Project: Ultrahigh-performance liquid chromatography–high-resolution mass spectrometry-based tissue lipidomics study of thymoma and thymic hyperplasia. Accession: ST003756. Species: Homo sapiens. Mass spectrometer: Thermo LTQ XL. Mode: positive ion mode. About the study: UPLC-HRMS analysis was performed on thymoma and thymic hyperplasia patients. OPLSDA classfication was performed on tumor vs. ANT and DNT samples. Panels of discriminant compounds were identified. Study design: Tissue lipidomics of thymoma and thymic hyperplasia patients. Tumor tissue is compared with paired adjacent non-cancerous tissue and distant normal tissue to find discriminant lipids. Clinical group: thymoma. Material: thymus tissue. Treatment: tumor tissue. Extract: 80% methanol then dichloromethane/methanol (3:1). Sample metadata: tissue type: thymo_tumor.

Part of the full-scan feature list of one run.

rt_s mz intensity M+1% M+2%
39 230.248 1.0e6 7 -
39 688.479 4.2e5 33 7
39 175.119 1.3e5 - -
39 318.307 1.1e5 - -
40 274.268 4.7e5 12 -
40 274.289 1.9e5 16 -
40 274.262 1.9e5 17 -
40 286.311 1.6e5 20 -
40 147.113 1.0e5 - -
41 460.269 7.6e5 14 -
41 274.283 3.3e5 17 -
41 126.102 2.2e5 - -
41 288.290 2.1e5 13 -
41 316.285 1.5e5 15 23
43 346.332 1.7e6 15 1
43 272.260 8.8e5 8 13
43 390.358 2.2e5 12 -
43 188.176 1.8e5 - -
43 280.248 1.5e5 11 -
44 302.306 4.1e6 18 1
45 104.107 2.1e6 - -
45 280.264 6.4e5 15 -
45 509.287 3.4e5 16 -
45 126.102 3.0e5 - -
45 553.312 1.2e5 28 -
46 296.259 2.2e6 17 -
46 532.384 6.6e5 15 2
46 334.215 6.3e5 10 3
46 465.261 5.1e5 14 3
46 336.230 4.0e5 10 3
46 279.159 2.2e5 8 -
46 576.410 1.9e5 22 -
46 318.241 1.3e5 10 -
46 514.279 1.2e5 21 -
46 316.321 1.0e5 11 -
46 444.333 2.0e6 21 1
46 488.359 1.2e6 19 1
46 421.235 4.6e5 11 3
46 341.317 4.1e5 12 -
46 491.183 2.6e5 16 -
47 400.307 2.2e6 20 1
47 356.280 1.2e6 16 1
47 470.254 9.4e5 18 1
47 468.308 3.8e5 9 -
47 678.478 2.2e5 26 -
47 377.209 1.9e5 9 -
47 722.504 1.7e5 32 -
47 766.529 1.1e5 44 -
48 284.295 8.1e5 15 -
48 634.452 2.5e5 23 6
48 424.342 1.1e5 21 -
49 544.340 2.1e6 26 1
49 494.325 1.7e6 22 -
49 298.275 1.1e6 16 1
49 343.332 3.8e5 16 -
49 590.426 2.7e5 18 3
49 112.087 1.9e5 - -
49 546.399 1.6e5 24 6
49 418.389 1.2e5 17 -
50 520.340 7.0e6 29 3
50 300.290 1.6e6 17 -
50 374.364 8.9e5 16 -
50 342.373 1.5e5 11 -
50 502.373 1.4e5 20 -
51 330.337 2.2e6 18 1
51 400.379 6.0e5 12 -
51 429.405 3.4e5 13 -
51 482.324 3.3e5 10 -
51 422.303 2.1e5 - -
51 548.300 1.9e5 27 -
52 356.353 1.7e6 21 1
52 546.355 1.1e6 21 2
52 400.343 7.6e5 12 -
52 550.446 4.2e5 19 2
54 426.358 4.3e5 13 -
54 572.370 1.3e5 25 -
55 518.322 3.5e5 12 -
55 534.295 2.8e5 17 -
55 278.248 2.0e5 11 -
56 496.340 3.2e7 27 4
56 522.355 1.0e7 29 4
56 286.311 4.7e5 13 -
56 991.673 3.9e5 48 10
56 352.321 1.7e5 15 -
56 384.348 1.9e6 23 -
57 1017.687 1.9e5 44 -
57 454.293 1.8e5 11 -
57 254.248 1.2e5 - -
58 548.371 3.6e5 17 2
58 534.451 2.7e5 24 -
58 121.122 2.0e5 - -
58 480.309 1.6e5 15 -
60 480.345 1.1e6 22 2
61 280.264 4.6e6 19 1
61 559.520 2.9e6 39 5
61 358.368 9.5e5 18 1
61 297.291 7.5e5 16 -
61 302.246 3.6e5 12 -
61 510.355 2.5e5 16 -
62 482.361 3.5e6 26 2
63 508.376 2.2e6 26 2
63 408.294 7.3e5 18 2
63 438.298 7.0e5 12 2
63 121.122 2.1e5 - -
63 526.313 1.1e5 15 -
64 428.374 5.3e5 19 1
64 464.314 2.2e5 14 -
64 354.337 1.3e5 14 -
65 237.092 1.1e5 - -
65 535.519 3.2e5 30 -
66 270.316 1.5e5 14 -
66 511.519 1.0e5 - -
67 561.536 7.7e5 28 -
67 256.264 6.9e5 14 -
68 537.536 1.0e6 31 3
68 550.387 1.9e5 20 4
69 524.372 1.1e7 29 4
69 1047.736 3.9e5 46 12
70 189.102 2.4e5 - -
70 105.042 1.8e5 - -
70 320.235 1.4e5 17 5
70 586.535 1.2e5 9 -
71 304.262 1.2e6 18 1
71 647.502 1.2e5 40 8
71 366.232 1.1e5 - -
72 563.552 1.5e7 40 7
72 282.280 1.1e7 19 1
72 299.306 1.5e6 17 1
72 723.159 1.4e5 93 -
72 619.613 1.4e5 34 7
72 623.529 1.1e5 29 20
73 585.533 4.4e5 - -
73 863.795 1.3e5 97 -
74 482.325 1.2e6 16 -
74 344.262 4.3e5 11 -
75 282.285 1.2e5 20 -
76 546.437 1.3e5 26 -
77 132.102 1.5e5 - -
78 406.330 5.0e5 14 -
81 558.438 1.8e6 39 3
82 510.392 8.2e5 26 2
82 466.330 4.2e5 16 1
82 102.127 3.1e5 - -
86 132.102 1.4e5 - -
87 102.127 3.8e5 - -
89 102.127 4.0e5 - -
90 429.405 2.0e5 13 -
91 102.127 4.2e5 - -
91 167.013 1.0e5 - -
92 118.086 1.2e5 3 -
94 565.567 4.0e5 32 -
96 567.583 7.6e5 35 3
97 284.295 9.9e5 19 1
97 189.102 1.3e5 6 -
98 593.598 1.8e6 42 5
98 332.293 1.1e5 13 -
99 310.311 2.2e6 21 1
99 619.615 2.1e6 44 7
99 591.583 4.4e5 32 2
99 327.337 3.4e5 17 -
99 121.122 1.1e5 - -
101 391.285 2.4e5 18 -
103 456.441 2.1e5 14 2
110 102.127 3.9e5 - -
112 102.127 4.1e5 - -
114 102.127 4.9e5 - -
114 167.013 1.3e5 3 -
119 102.127 4.7e5 - -
119 167.013 1.3e5 - -
122 102.127 5.1e5 - -
123 431.179 2.8e5 18 2
123 934.641 1.2e5 53 13
123 118.086 1.1e5 - -
126 177.034 1.3e5 - -
127 102.127 5.3e5 - -
131 102.127 5.0e5 - -
133 132.102 1.1e5 - -
136 102.127 5.9e5 - -
137 590.454 1.4e5 18 3
137 118.086 1.1e5 - -
137 186.044 1.1e5 - -
141 102.127 5.6e5 - -
141 167.013 1.4e5 - -
142 132.102 1.1e5 - -
145 118.086 1.1e5 - -
149 102.127 5.6e5 - -
150 167.013 1.3e5 - -
151 102.127 5.4e5 - -
151 132.102 1.0e5 - -
154 186.044 1.1e5 - -
157 649.662 4.0e5 42 4
157 406.329 1.2e5 11 -
158 675.678 1.3e6 47 8
158 338.342 9.9e5 24 1
158 355.369 1.1e5 17 -
160 484.472 1.7e5 19 2
162 177.034 1.2e5 - -
163 132.102 1.1e5 - -
164 102.127 5.0e5 - -
168 102.127 5.1e5 - -
172 642.438 2.7e5 31 3
172 670.469 1.9e5 27 4
176 167.013 1.3e5 4 -
176 177.034 1.3e5 3 -
177 102.127 5.7e5 - -
177 118.086 1.0e5 - -
186 118.086 1.0e5 - -
189 102.127 5.6e5 - -
191 118.086 1.0e5 - -
199 102.127 5.8e5 - -
205 102.127 5.5e5 - -
205 592.471 2.3e5 24 3
211 102.127 5.8e5 - -
214 102.127 5.9e5 - -
216 118.086 1.1e5 - -
217 177.034 1.2e5 - -
219 698.500 1.9e5 32 5
219 670.469 1.9e5 31 5
220 102.127 5.8e5 - -
222 102.127 5.8e5 - -
226 102.127 5.9e5 7 -
228 167.013 1.1e5 - -
228 118.086 1.0e5 - -
232 556.530 1.4e5 24 3
233 102.127 5.8e5 - -
234 177.034 1.2e5 - -
235 121.122 1.1e5 - -
239 102.127 5.3e5 - -
243 102.127 5.8e5 - -
249 512.504 3.5e6 35 5
254 102.127 6.1e5 - -
254 719.571 2.3e5 23 5
254 121.122 1.4e5 - -
256 538.520 3.4e5 29 3
264 670.469 3.0e5 32 5
264 698.500 2.2e5 27 5
269 121.122 1.5e5 - -
270 102.127 6.0e5 - -
273 854.572 2.5e5 37 7
274 102.127 5.4e5 - -
275 429.406 1.3e6 26 2
277 102.127 5.6e5 - -
278 675.546 5.6e6 42 9
279 121.122 1.7e5 - -
281 102.127 5.1e5 - -
282 678.508 1.7e5 26 -
283 121.122 1.6e5 - -
287 701.562 6.9e6 45 10
287 121.122 1.7e5 - -
290 102.127 4.8e5 - -
291 754.540 4.6e5 31 5
293 102.127 4.6e5 - -
294 594.486 1.8e5 25 -
295 830.572 1.5e6 50 9
299 102.127 4.6e5 - -
300 1153.722 2.3e5 46 14
300 698.501 1.6e5 28 5
301 790.561 4.2e5 29 6
303 102.127 6.3e5 - -
304 730.540 4.6e6 44 9
304 780.557 2.9e6 48 9
304 704.524 5.6e5 31 4
305 384.348 2.7e6 25 -
307 167.013 1.1e5 - -
309 369.352 5.1e5 20 1
309 311.014 3.0e5 5 -
309 177.034 3.0e5 - -
309 250.956 1.3e5 - -
309 677.559 1.2e5 33 6
309 105.042 1.2e5 - -
310 237.092 4.6e5 5 -
310 338.342 4.5e5 17 -
310 121.122 2.5e5 4 -
310 186.044 1.1e5 - -
313 806.572 1.0e7 51 13
313 756.556 7.0e6 46 -
313 406.330 8.9e5 17 1
314 422.303 1.1e5 - -
315 189.102 2.4e5 - -
318 758.562 7.3e5 - -
318 876.560 1.8e5 39 11
321 689.561 4.6e6 44 8
321 785.589 3.0e5 16 -
323 692.523 2.4e5 31 8
325 902.576 2.3e5 39 11
326 856.585 2.3e5 46 -
327 121.122 2.0e5 - -
328 782.572 1.2e7 48 14
332 718.540 1.1e6 37 5
334 833.591 1.1e6 18 3
334 768.556 1.1e6 39 5
334 121.122 2.0e5 - -
334 764.524 1.6e5 32 7
335 540.535 1.6e6 33 3
338 102.127 7.5e5 6 -
338 536.165 2.0e5 25 13
339 118.086 1.2e5 - -
340 102.127 7.5e5 6 -
340 794.569 2.7e5 34 6
341 719.570 3.8e5 28 5
343 102.127 6.8e5 - -
344 766.576 3.1e5 32 7
347 445.368 9.8e5 30 2
347 430.380 6.9e5 20 2
347 429.374 5.4e5 - -
348 790.575 1.7e5 39 6
349 744.556 1.8e6 43 6
351 102.127 6.2e5 - -
352 806.573 1.1e7 51 -
352 102.127 6.6e5 - -
354 1194.822 1.1e6 74 20
354 121.122 2.0e5 - -
357 102.127 6.6e5 - -
357 770.571 5.6e5 34 5
357 121.122 2.2e5 - -
358 832.588 3.5e6 53 12
358 858.603 1.1e6 46 7
358 902.575 1.1e5 41 28
360 429.406 1.2e6 24 -
360 102.127 6.6e5 - -
361 792.592 1.2e6 43 7
362 510.488 1.1e5 26 -
365 725.555 2.7e5 33 -
367 703.548 2.6e5 51 10
370 703.578 5.3e7 44 11
370 704.604 1.7e5 16 33
371 706.540 6.8e6 41 5
371 703.609 2.6e5 - -
371 703.630 1.6e5 44 9
374 703.599 1.9e5 - -
375 748.527 1.3e5 47 11
376 764.524 4.1e5 32 6
378 732.556 2.4e7 44 11
379 729.592 5.5e5 32 7
379 782.632 1.1e5 - -
379 785.578 8.1e5 8 1
380 782.572 5.3e7 49 -
381 783.600 2.6e5 16 21
381 790.537 2.5e5 - -
383 782.607 2.9e5 47 14
385 811.593 3.1e5 - -
385 791.539 1.1e5 - -
385 782.522 1.0e5 52 -
386 782.618 1.8e5 51 20
386 808.549 1.2e5 47 10
387 808.587 2.0e7 52 14
388 703.555 1.2e5 38 -
389 754.575 1.3e5 47 -
391 790.576 1.5e6 41 7
392 703.610 1.0e5 - -
394 816.588 1.2e5 46 -
396 758.634 1.5e5 - -
397 780.550 1.2e5 - -
399 758.572 6.6e7 47 12
399 834.601 1.5e6 36 8
400 759.540 1.4e5 31 -
401 758.546 4.5e5 45 9
401 758.606 3.8e5 49 15
401 758.519 1.8e5 43 13
401 758.619 1.8e5 - -
403 700.573 6.3e5 28 -
403 836.542 1.7e5 50 -
405 784.586 2.9e7 48 12
407 102.127 1.9e5 - -
408 740.525 1.3e6 31 -
408 784.610 2.5e5 40 15
408 784.621 2.1e5 28 18
410 705.591 2.3e6 37 4
411 794.594 1.7e5 - -
413 766.540 1.7e6 41 6
414 818.607 2.9e6 47 8
416 758.607 1.5e5 - -
417 904.594 3.1e6 46 8
417 100.512 1.7e5 - -
417 690.544 1.7e5 32 7
420 860.615 1.5e5 50 17
422 748.531 2.3e6 42 6
424 720.556 3.0e6 40 6
424 717.591 3.2e5 27 7
425 766.577 1.4e7 48 11
428 716.524 3.2e5 30 7
428 784.622 1.4e5 - -
428 784.550 1.3e5 - -
429 774.544 5.0e5 34 -
431 792.591 3.1e6 45 -
433 746.572 3.7e6 43 7
434 810.602 7.1e6 49 10
435 742.540 7.3e5 32 6
435 692.560 4.8e5 30 6
435 812.543 4.4e5 40 9
435 766.544 3.7e5 - -
435 880.590 1.4e5 - -
437 796.586 1.1e6 38 -
437 716.560 1.1e6 32 -
439 102.127 3.0e5 - -
440 610.185 8.9e5 41 20
440 429.405 1.5e5 - -
443 807.635 1.3e5 45 17
445 718.577 2.3e6 40 6
446 768.593 2.0e7 48 13
